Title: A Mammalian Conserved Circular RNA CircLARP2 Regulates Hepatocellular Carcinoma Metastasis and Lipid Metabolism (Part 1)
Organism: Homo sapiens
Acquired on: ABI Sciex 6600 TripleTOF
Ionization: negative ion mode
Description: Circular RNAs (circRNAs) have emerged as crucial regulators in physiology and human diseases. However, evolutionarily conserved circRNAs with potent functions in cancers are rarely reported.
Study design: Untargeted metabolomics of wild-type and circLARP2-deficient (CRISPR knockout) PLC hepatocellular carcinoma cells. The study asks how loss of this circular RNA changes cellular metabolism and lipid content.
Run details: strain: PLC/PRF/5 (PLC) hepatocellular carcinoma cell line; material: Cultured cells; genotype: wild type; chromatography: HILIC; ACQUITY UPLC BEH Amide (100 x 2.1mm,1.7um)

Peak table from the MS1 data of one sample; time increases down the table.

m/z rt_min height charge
623.085 7.71 4.4e3 -
296.037 7.71 4.1e3 1
76.970 7.71 2.7e3 -
564.217 7.71 2.5e3 -
183.039 7.71 1.7e3 -
299.111 7.71 1.2e3 -
443.140 7.71 1.1e3 -
408.123 7.71 9.9e2 -
338.990 7.71 9.8e2 -
1199.541 7.73 5.9e3 -
609.089 7.73 5.3e3 1
652.078 7.73 5.1e3 1
530.064 7.73 5.1e3 1
141.016 7.73 3.3e3 -
544.084 7.73 3.0e3 1
390.115 7.73 2.4e3 -
404.019 7.73 1.8e3 -
492.116 7.73 1.2e3 -
138.980 7.73 1.2e3 -
744.302 7.73 1.1e3 -
572.112 7.74 1.7e3 1
434.024 7.74 1.2e3 -
199.001 7.75 8.4e3 -
629.132 7.75 5.3e3 1
562.048 7.75 4.8e3 -
514.073 7.75 3.0e3 1
331.041 7.75 2.1e3 -
236.987 7.75 1.8e3 -
342.006 7.75 1.8e3 -
183.042 7.75 1.6e3 -
550.202 7.75 1.6e3 -
472.008 7.75 1.5e3 -
630.257 7.75 1.3e3 -
344.107 7.75 1.2e3 -
333.055 7.75 1.0e3 -
112.039 7.75 1.0e3 -
470.045 7.76 8.7e3 1
493.022 7.76 2.0e3 -
559.223 7.76 1.1e3 -
168.991 7.77 8.2e3 -
